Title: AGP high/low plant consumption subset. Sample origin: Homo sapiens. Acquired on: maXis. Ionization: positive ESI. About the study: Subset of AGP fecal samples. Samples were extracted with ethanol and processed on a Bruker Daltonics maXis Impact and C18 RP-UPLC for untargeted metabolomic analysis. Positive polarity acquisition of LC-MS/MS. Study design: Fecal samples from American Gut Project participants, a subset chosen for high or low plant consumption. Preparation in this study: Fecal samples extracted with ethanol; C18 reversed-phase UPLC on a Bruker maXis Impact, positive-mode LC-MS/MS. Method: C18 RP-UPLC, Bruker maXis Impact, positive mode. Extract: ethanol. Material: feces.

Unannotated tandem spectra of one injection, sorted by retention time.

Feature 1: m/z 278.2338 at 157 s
278.2319, 100; 186.1834, 12; 91.0530, 10; 230.2161, 9;
166.0984, 5; 120.0581, 5; 213.9193, 4; 222.2333, 4;
204.0909, 4; 85.0684, 3; 243.0749, 3; 89.0787, 3;
200.1362, 3; 234.1194, 3

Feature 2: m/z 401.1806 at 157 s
401.1757, 100; 399.1325, 12; 171.1116, 11; 157.1042, 11;
120.0907, 11; 251.0794, 10; 399.1633, 10; 207.0102, 9;
326.1288, 9; 102.0659, 8; 298.1125, 8; 381.1113, 8;
107.0529, 8; 147.0378, 8

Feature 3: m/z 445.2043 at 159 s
445.2048, 100; 133.0847, 14; 89.0572, 12; 443.2291, 9;
155.0996, 6; 87.0446, 5; 237.1730, 5; 149.0943, 4;
387.2082, 4; 421.7558, 4; 110.0609, 4; 161.0775, 4;
181.1041, 4; 249.1312, 4

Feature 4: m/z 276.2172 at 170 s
87.0438, 100; 91.0523, 32; 95.0840, 26; 190.1809, 22;
86.0947, 11; 166.0646, 11; 272.1645, 11; 104.0712, 11;
229.2062, 10; 152.0468, 10; 186.1836, 10; 89.0468, 9;
146.1036, 9; 233.1458, 9

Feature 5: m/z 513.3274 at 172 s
143.1060, 100; 133.0839, 13; 89.0595, 12; 511.2430, 7;
177.1128, 6; 144.1052, 6; 221.1370, 4

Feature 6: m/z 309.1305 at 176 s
309.1304, 100; 213.1246, 13; 217.0662, 12; 93.0670, 10;
270.2926, 10; 307.1692, 9; 276.0678, 9; 307.0444, 9;
235.1651, 8; 85.1035, 8; 284.1151, 8; 117.0724, 8;
171.1452, 7; 187.1088, 7

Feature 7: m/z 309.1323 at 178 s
309.1277, 100; 189.0527, 13; 167.1188, 12; 95.0887, 11;
173.1313, 10; 144.0506, 10; 156.0789, 10; 249.1070, 10;
125.0944, 9; 226.1227, 9; 307.1765, 8; 256.1271, 8;
151.9954, 8; 79.0538, 7

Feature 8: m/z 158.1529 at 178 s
158.1566, 100; 102.0922, 20; 89.8806, 15; 114.9736, 13;
128.9455, 13; 108.1005, 9; 74.9376, 9; 134.9839, 6;
116.9685, 5

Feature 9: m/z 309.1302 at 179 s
309.1297, 100; 249.1083, 21; 248.1298, 10; 125.0916, 8;
147.0826, 8; 216.1408, 7; 263.1866, 7; 288.0576, 6;
289.1154, 6; 134.0545, 6; 239.0760, 5; 185.0751, 5;
244.0607, 5; 131.0040, 5

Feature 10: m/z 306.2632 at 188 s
306.2632, 100; 214.2187, 7; 258.2451, 7; 113.0407, 5;
133.9877, 5; 123.1147, 4; 276.1545, 4; 115.0553, 4;
185.1022, 4; 84.0792, 4; 88.0770, 4; 185.1569, 4;
132.1005, 4; 282.8358, 3

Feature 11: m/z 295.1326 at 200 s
149.0587, 100; 121.0638, 91; 295.1345, 85; 147.0823, 53;
107.0484, 51; 173.0578, 38; 111.0811, 17; 97.1026, 16;
99.0435, 16; 145.1036, 16; 108.0535, 15; 133.0650, 14;
141.0536, 13; 161.0637, 12

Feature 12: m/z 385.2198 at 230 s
385.2203, 100; 360.2282, 2; 343.2222, 1; 119.0860, 1;
203.1416, 1; 361.2209, 1; 342.2310, 1; 163.0349, 1;
305.1409, 1; 97.0647, 1; 147.0971, 1; 200.0704, 1;
221.2465, 1; 342.2089, 1

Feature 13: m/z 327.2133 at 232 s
327.2149, 100; 95.0844, 10; 109.0971, 8; 189.1663, 8;
247.1990, 8; 237.1250, 7; 282.2625, 7; 159.1128, 7;
191.1764, 7; 96.0167, 7; 135.1221, 7; 184.1138, 6;
123.1163, 6; 81.0696, 6

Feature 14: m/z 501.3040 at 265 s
501.3034, 100; 319.1383, 10; 443.2965, 6; 444.3022, 2;
227.2021, 1; 320.1393, 1; 498.3633, 1; 301.1287, 1;
275.1093, 1; 161.1319, 1; 89.0587, 1; 131.0843, 1;
121.0625, 1; 229.2040, 1

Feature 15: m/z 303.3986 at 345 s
81.0677, 100; 81.1048, 37; 93.1094, 36; 91.0937, 33;
107.1311, 26; 95.1260, 26; 119.1364, 22; 109.1486, 22;
105.1160, 20; 79.0877, 18; 95.0896, 16; 133.1578, 16;
121.1546, 14; 135.1749, 14

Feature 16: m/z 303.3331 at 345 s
81.0508, 100; 303.3335, 68; 83.1032, 43; 95.1052, 40;
81.0869, 32; 79.0706, 30; 119.1105, 29; 93.0905, 28;
97.1213, 24; 133.1289, 24; 109.1249, 23; 121.1263, 23;
105.0928, 20; 145.1328, 20

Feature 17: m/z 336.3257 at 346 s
224.1760, 100; 336.3256, 99; 195.1301, 20; 150.1231, 11;
225.1795, 11; 194.1235, 10; 152.1409, 7

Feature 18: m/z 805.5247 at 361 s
805.5259, 100; 803.5134, 17; 747.5219, 4; 311.2932, 3;
495.2408, 3; 312.2983, 3; 801.5684, 2; 227.1993, 1;
496.2465, 1; 521.2519, 1; 748.5345, 1; 143.1067, 1;
539.2652, 1; 802.5797, 1

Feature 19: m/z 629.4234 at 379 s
629.4233, 100; 571.4135, 5; 319.1342, 4; 231.0822, 4;
585.3987, 3; 311.2930, 3; 363.1584, 3; 227.2036, 2;
275.1173, 2; 345.1549, 2; 572.4084, 2; 320.1331, 2;
261.1303, 1; 586.3972, 1

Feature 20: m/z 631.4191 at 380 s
629.4249, 100; 631.4194, 98; 199.1698, 7; 227.1982, 7;
171.1369, 6

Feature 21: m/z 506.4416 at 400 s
311.2943, 100; 312.2979, 27; 506.4469, 20; 313.3004, 11;
389.3380, 10; 174.0844, 6; 461.3851, 6; 227.1994, 6;
283.2596, 6; 450.2743, 6; 503.3848, 5; 142.0203, 5;
210.8870, 5; 403.4028, 5

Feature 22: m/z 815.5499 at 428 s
815.5479, 100; 227.2005, 6; 228.2038, 3; 589.3560, 3;
812.5938, 3; 811.5951, 2; 501.3060, 2; 457.2732, 2;
813.5840, 1; 133.0986, 1; 617.3793, 1; 561.3308, 1;
513.4543, 1; 615.3762, 1

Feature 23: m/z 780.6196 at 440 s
780.6183, 100; 227.2009, 33; 255.2308, 6; 199.1701, 4;
367.3596, 4; 228.2020, 3; 776.5359, 2; 777.5454, 2;
311.2943, 2; 143.1063, 1; 171.1399, 1

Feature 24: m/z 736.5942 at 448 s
736.5928, 100; 227.2004, 40; 228.2036, 4; 255.2352, 4;
143.1040, 3; 117.0916, 3; 367.3513, 2; 311.2924, 2;
368.3562, 2; 733.4868, 2

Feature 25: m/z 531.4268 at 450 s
255.2335, 100; 171.1374, 83; 227.1997, 17; 172.1448, 14;
143.0148, 11; 256.2356, 9; 228.1968, 7; 199.1683, 6;
171.2015, 6; 262.2601, 5; 329.2099, 5; 89.0589, 5;
111.0804, 5; 183.1198, 5

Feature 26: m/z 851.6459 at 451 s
255.2315, 100; 227.2003, 96; 256.2340, 16; 228.2023, 12

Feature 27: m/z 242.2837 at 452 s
242.2852, 100; 187.7148, 19; 85.1008, 12

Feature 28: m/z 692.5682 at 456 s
692.5653, 100; 227.1992, 42; 414.3021, 5; 228.2033, 5;
283.2605, 4; 143.1063, 4; 312.2985, 2; 117.0879, 2

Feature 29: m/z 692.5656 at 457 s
692.5663, 100; 227.1997, 41; 228.2036, 8; 414.2988, 6;
311.2945, 3; 199.1714, 3; 159.1120, 2; 415.3034, 2;
312.2994, 2; 158.0835, 2; 171.1388, 2

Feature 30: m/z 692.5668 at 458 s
692.5647, 100; 227.2006, 32; 414.2976, 10; 228.2032, 6;
311.2962, 4; 255.2320, 3; 199.1706, 3; 143.1057, 3;
81.0698, 2; 171.1333, 2; 312.2983, 2; 415.2947, 2;
109.0981, 1; 330.2534, 1

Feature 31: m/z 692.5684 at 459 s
692.5638, 100; 227.2022, 42; 414.2957, 17; 199.1689, 9;
143.1080, 8; 255.2314, 7; 228.2082, 7; 311.2951, 7;
415.2984, 6; 325.2865, 4; 689.5200, 4; 138.1023, 3;
79.0517, 3; 690.4545, 3

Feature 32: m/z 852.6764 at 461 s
852.6783, 100; 171.1378, 41; 311.2944, 35; 227.2003, 21;
255.2307, 19; 312.2987, 7; 228.2039, 3; 256.2345, 3;
172.1431, 2; 808.0062, 2

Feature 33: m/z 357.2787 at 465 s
357.2756, 100; 247.1681, 17; 135.1151, 17; 175.1469, 15;
229.2013, 14; 161.1359, 12; 261.1866, 11; 149.1303, 11;
243.2077, 10; 119.0861, 10; 145.1017, 10; 221.1608, 10;
312.2537, 9; 107.0838, 9

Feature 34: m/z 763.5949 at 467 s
227.2003, 100; 255.2315, 99; 256.2351, 16; 228.2037, 14

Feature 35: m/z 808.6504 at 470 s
808.6497, 100; 255.2318, 24; 227.2006, 21; 171.1391, 5;
228.2047, 3; 256.2338, 3; 311.2964, 3; 312.3000, 1;
283.2601, 1; 199.1709, 1

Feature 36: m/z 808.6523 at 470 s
808.6511, 100; 227.1994, 22; 255.2315, 18; 256.2328, 3;
228.2042, 2; 199.1689, 2; 311.2944, 2; 334.1639, 1;
806.6302, 1; 171.1390, 1; 168.7918, 1

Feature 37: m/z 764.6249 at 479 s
764.6242, 100; 227.2009, 16; 255.2315, 15; 199.1714, 3;
228.2049, 2; 309.2755, 2; 256.2391, 2; 171.1374, 1;
283.2628, 1; 257.2358, 1; 761.5373, 1; 762.6219, 1;
762.5200, 1; 98.9819, 1

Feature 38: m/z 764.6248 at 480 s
764.6246, 100; 227.1979, 15; 199.1687, 13; 255.2294, 12;
309.2780, 12; 283.2616, 9; 256.2390, 3; 310.2809, 3;
228.1979, 3; 762.6060, 3; 200.1788, 2; 171.1424, 2;
395.3956, 2; 167.0721, 2

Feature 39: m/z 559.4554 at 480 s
227.2001, 100; 283.2622, 36; 538.5187, 21; 171.1358, 20;
255.2322, 17; 199.1665, 15; 228.2040, 13; 270.2757, 13;
556.5301, 12; 557.5376, 9; 252.2732, 6; 539.5174, 6;
284.2707, 5; 520.5050, 5

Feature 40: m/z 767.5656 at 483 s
767.5658, 100; 764.6306, 9; 765.6254, 5; 395.3869, 4;
199.1691, 3; 311.2975, 2; 310.2822, 2; 309.2799, 2;
200.1682, 1; 227.1980, 1; 396.3948, 1; 764.5204, 1;
595.4178, 1; 171.1394, 1

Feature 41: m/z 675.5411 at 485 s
227.2000, 100; 255.2322, 97; 256.2357, 15; 228.2032, 14

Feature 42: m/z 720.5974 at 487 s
720.5974, 100; 255.2311, 22; 227.2000, 17; 256.2366, 3;
228.2039, 3; 395.3855, 3; 199.1689, 3; 311.2902, 3;
345.1862, 1; 199.1467, 1; 229.1991, 1; 273.1933, 1;
163.1523, 1

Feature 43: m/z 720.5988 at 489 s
720.5974, 100; 227.2025, 15; 395.3922, 12; 199.1676, 12;
255.2290, 11; 309.2814, 9; 228.2049, 4; 311.2959, 4;
256.2316, 4; 171.1117, 3; 117.0899, 3; 717.4822, 3;
396.3953, 3; 171.1389, 3

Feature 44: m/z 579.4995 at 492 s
279.2312, 100; 153.1280, 22; 251.2375, 17; 280.2361, 14;
297.2390, 14; 183.1358, 13; 261.2209, 9; 233.2280, 8;
83.0846, 6; 149.0969, 5; 95.0846, 5; 243.2078, 4;
81.0681, 4; 247.2418, 4

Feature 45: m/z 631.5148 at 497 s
255.2314, 100; 227.2004, 96; 256.2358, 15; 228.2045, 14

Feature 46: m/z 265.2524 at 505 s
265.2546, 100; 83.0861, 14; 121.1012, 12; 247.2440, 12;
107.0840, 11; 165.1606, 9; 263.2364, 9; 111.1106, 8;
81.0334, 8; 81.0646, 7; 164.1529, 7; 95.0842, 7;
135.1105, 6; 96.0893, 6

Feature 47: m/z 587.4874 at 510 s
227.2000, 100; 255.2323, 99; 283.2646, 42; 199.1699, 38;
171.1357, 21; 228.1996, 18; 256.2332, 15; 311.2918, 14;
284.2654, 10; 266.2518, 9

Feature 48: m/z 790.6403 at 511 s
227.2004, 100; 309.2786, 82; 790.6404, 35; 310.2819, 19;
228.2034, 13

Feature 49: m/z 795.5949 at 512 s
795.5958, 100; 227.1998, 6; 792.6585, 3; 309.2774, 2;
228.2019, 2; 310.2824, 2; 791.6432, 1; 513.3386, 1;
311.2918, 1; 596.4137, 1; 199.1696, 1; 793.6573, 1;
792.5677, 1; 81.0695, 1

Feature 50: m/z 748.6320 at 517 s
748.6293, 100; 227.2001, 30; 309.2785, 17; 283.2637, 12;
228.2036, 8; 746.6127, 7; 255.2353, 6; 310.2841, 4;
284.2664, 4; 256.2348, 2; 311.2892, 2

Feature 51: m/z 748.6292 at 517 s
748.6293, 100; 227.1998, 38; 309.2782, 27; 283.2635, 15;
310.2791, 7; 746.6118, 7; 255.2330, 6; 228.2030, 6;
284.2679, 3; 203.1048, 2; 199.1660, 2; 151.0743, 2;
745.5316, 2

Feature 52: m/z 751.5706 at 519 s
751.5699, 100; 748.6272, 9; 749.6323, 4; 227.2006, 2;
309.2790, 2; 228.2041, 1; 310.2824, 1; 283.2652, 1;
469.3146, 1; 189.0918, 1

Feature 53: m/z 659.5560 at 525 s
283.2628, 100; 227.2004, 98; 255.2318, 84; 359.2947, 23;
284.2661, 23; 256.2356, 12; 228.2044, 8; 149.1331, 7;
299.2575, 7; 356.2638, 6; 311.2974, 5; 95.0850, 5;
360.3015, 4

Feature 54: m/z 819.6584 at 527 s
255.2317, 100; 283.2633, 96; 311.2948, 47; 227.2005, 46;
256.2360, 16; 284.2680, 15; 312.2971, 8; 228.2033, 7

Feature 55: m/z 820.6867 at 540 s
820.6880, 100; 255.2318, 71; 309.2791, 52; 818.6719, 34;
311.2915, 12; 310.2850, 11; 256.2343, 11; 227.1992, 11;
117.0926, 3

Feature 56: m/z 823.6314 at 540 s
823.6309, 100; 820.6862, 15; 821.7032, 8; 255.2296, 7;
309.2760, 4; 311.2879, 4; 283.2662, 3; 310.2867, 3;
819.6951, 2; 256.2320, 1; 595.3986, 1; 820.5880, 1;
541.3976, 1; 227.2019, 1

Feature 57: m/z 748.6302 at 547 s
311.2946, 100; 227.2013, 96; 283.2637, 86; 255.2318, 85;
748.6334, 70; 312.2955, 18; 228.2019, 16; 284.2653, 15;
256.2329, 11

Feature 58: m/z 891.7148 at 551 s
283.2632, 100; 284.2668, 19; 255.2311, 11; 311.2942, 8

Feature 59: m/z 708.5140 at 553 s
663.4560, 100; 495.2664, 97; 439.2048, 50; 664.4600, 40;
327.0760, 29; 607.3930, 28; 251.0460, 19; 551.3317, 18;
496.2730, 17; 383.1401, 15; 708.5172, 14; 608.3936, 13;
440.2080, 10; 665.4590, 9

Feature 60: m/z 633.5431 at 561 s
633.5434, 100; 631.5275, 18; 323.2585, 5; 631.3915, 4;
321.2415, 3; 322.2373, 3; 561.4572, 2; 284.2648, 1;
286.3036, 1; 250.2483, 1; 267.2632, 1; 616.5660, 1;
631.4626, 1; 479.3897, 1

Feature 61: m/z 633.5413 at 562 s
633.5435, 100; 631.5308, 17; 321.2419, 5; 323.2498, 5;
631.4254, 3; 631.6426, 2; 165.1748, 2; 630.5036, 2;
570.9189, 2; 121.0961, 1; 285.2717, 1; 300.2726, 1;
393.2864, 1; 630.4383, 1

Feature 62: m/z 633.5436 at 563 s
633.5419, 100; 631.5256, 10; 323.2530, 3; 631.4582, 3;
631.4026, 1; 311.3050, 1; 423.6529, 1; 325.2652, 1;
177.1000, 1; 200.1723, 1; 314.2980, 1; 264.2747, 1;
576.4370, 1; 585.3633, 1

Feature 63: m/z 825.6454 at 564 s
825.6434, 100; 283.2619, 4; 821.6888, 2; 284.2654, 2;
822.7045, 1; 311.3026, 1; 823.5373, 1; 255.2323, 1

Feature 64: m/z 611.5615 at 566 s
311.2941, 100; 283.2623, 61; 265.2508, 37; 312.2958, 19;
247.2431, 17; 284.2643, 16; 121.0994, 12; 111.1174, 12;
266.2535, 10; 153.1243, 10; 83.0838, 9; 123.1204, 9;
139.1073, 7; 149.1300, 7

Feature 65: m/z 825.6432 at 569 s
825.6434, 100; 283.2632, 4; 284.2664, 2; 569.4054, 1;
256.2328, 1

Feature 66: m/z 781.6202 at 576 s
781.6180, 100; 283.2619, 1; 779.6771, 1; 777.6859, 1;
312.2867, 1; 356.9395, 1; 89.0597, 1; 462.3208, 1;
284.2690, 1; 759.0530, 1; 211.0900, 1; 779.5530, 1;
311.2962, 1; 779.9491, 1

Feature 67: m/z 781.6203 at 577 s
781.6174, 100; 284.2663, 2; 283.2578, 1; 779.5046, 1;
525.3785, 1; 312.3009, 1; 119.0727, 1; 778.6799, 1;
255.2305, 1; 372.3367, 1; 332.1975, 1

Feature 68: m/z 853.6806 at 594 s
853.6789, 100; 311.2953, 4; 283.2650, 3; 849.7312, 2;
850.7347, 2; 284.2659, 1; 312.3016, 1; 851.5573, 1;
807.9916, 1; 93.0139, 1; 851.7397, 1; 682.5563, 1;
597.4364, 1

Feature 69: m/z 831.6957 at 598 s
283.2631, 100; 311.2943, 90; 312.2985, 18; 284.2660, 16

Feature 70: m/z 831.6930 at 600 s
283.2632, 100; 311.2944, 94; 312.2973, 20; 284.2665, 18

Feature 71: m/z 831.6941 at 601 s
283.2635, 100; 311.2944, 99; 312.2979, 22; 284.2665, 20

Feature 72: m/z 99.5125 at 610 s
97.0102, 100; 96.0093, 34; 87.0059, 23; 88.0049, 20;
92.9435, 10

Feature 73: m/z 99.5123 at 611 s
97.0090, 100; 88.0040, 42; 87.0053, 27; 96.0102, 15;
97.0540, 11; 90.9486, 11; 98.0120, 7; 92.9451, 5

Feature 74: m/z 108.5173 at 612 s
106.0146, 100; 88.9996, 34; 100.0074, 33; 88.0027, 32;
96.0088, 32; 104.0328, 30; 98.0140, 28; 99.9483, 28;
102.9411, 27; 89.9340, 22; 97.9525, 21; 97.0083, 19

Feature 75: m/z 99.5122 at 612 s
97.0100, 100; 87.0052, 26; 96.0096, 21; 88.0044, 19;
90.9477, 7; 78.9979, 5

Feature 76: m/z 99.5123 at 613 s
97.0091, 100; 88.0050, 33; 96.0091, 29; 87.0024, 24;
92.9468, 7

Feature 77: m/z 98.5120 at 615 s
87.0047, 100; 96.0093, 73; 97.0087, 41; 95.0124, 8;
87.1113, 7; 79.0194, 4

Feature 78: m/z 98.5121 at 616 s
96.0100, 100; 87.0040, 51; 97.0081, 16; 90.9443, 12;
89.0058, 11; 86.0092, 10; 78.0004, 10; 88.0218, 7;
95.0103, 7

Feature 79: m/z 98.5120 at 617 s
96.0091, 100; 87.0055, 58; 95.0134, 20; 88.0076, 16;
86.0079, 13; 95.0305, 7; 87.0672, 4

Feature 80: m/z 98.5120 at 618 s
96.0096, 100; 87.0040, 22; 78.0021, 10; 86.0057, 8;
95.0108, 6; 90.9472, 5

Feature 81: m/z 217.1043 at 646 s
217.1068, 100; 192.9788, 21; 167.0710, 19; 128.9528, 18;
183.9289, 14; 150.9865, 13; 167.0265, 11; 215.0765, 11;
185.9081, 9

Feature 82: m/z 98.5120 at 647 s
87.0037, 100; 96.0071, 98; 95.0110, 42; 86.0074, 26;
90.9445, 13; 97.0091, 6

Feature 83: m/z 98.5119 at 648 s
96.0084, 100; 87.0044, 70; 86.0070, 14; 86.9669, 11;
95.0108, 7; 87.0376, 6; 97.0103, 6; 91.9524, 5;
92.9614, 4; 89.9388, 4

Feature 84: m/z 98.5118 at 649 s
87.0033, 100; 96.0080, 96; 90.9461, 21; 86.0061, 12;
86.0243, 8; 77.0015, 7; 96.9963, 6; 88.9278, 5;
88.9512, 5; 95.0116, 5

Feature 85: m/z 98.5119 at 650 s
96.0088, 100; 87.0033, 75; 77.9983, 17; 86.0235, 9;
87.0830, 8; 95.0087, 5

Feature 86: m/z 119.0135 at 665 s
103.9955, 100; 94.9620, 56; 95.9377, 51

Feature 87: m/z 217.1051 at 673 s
217.1060, 100; 175.9744, 26; 153.9368, 22; 170.9476, 19;
151.9387, 16; 193.9838, 12; 126.9549, 10; 158.9763, 10;
144.9782, 5

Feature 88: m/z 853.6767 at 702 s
853.6740, 100; 283.2643, 6; 808.0026, 5; 312.2983, 4;
311.2955, 3; 284.2664, 3; 849.7302, 2; 850.7175, 2;
675.9846, 1; 245.9360, 1; 851.5307, 1; 569.3918, 1;
285.2619, 1; 851.9417, 1

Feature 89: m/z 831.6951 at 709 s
283.2635, 100; 311.2934, 93; 284.2655, 23; 312.2967, 17

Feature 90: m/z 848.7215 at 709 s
283.2640, 100; 311.2939, 84; 848.7193, 41; 312.2995, 21;
284.2667, 12; 808.0040, 8

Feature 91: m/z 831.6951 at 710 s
283.2639, 100; 311.2947, 86; 284.2659, 16; 312.2971, 14
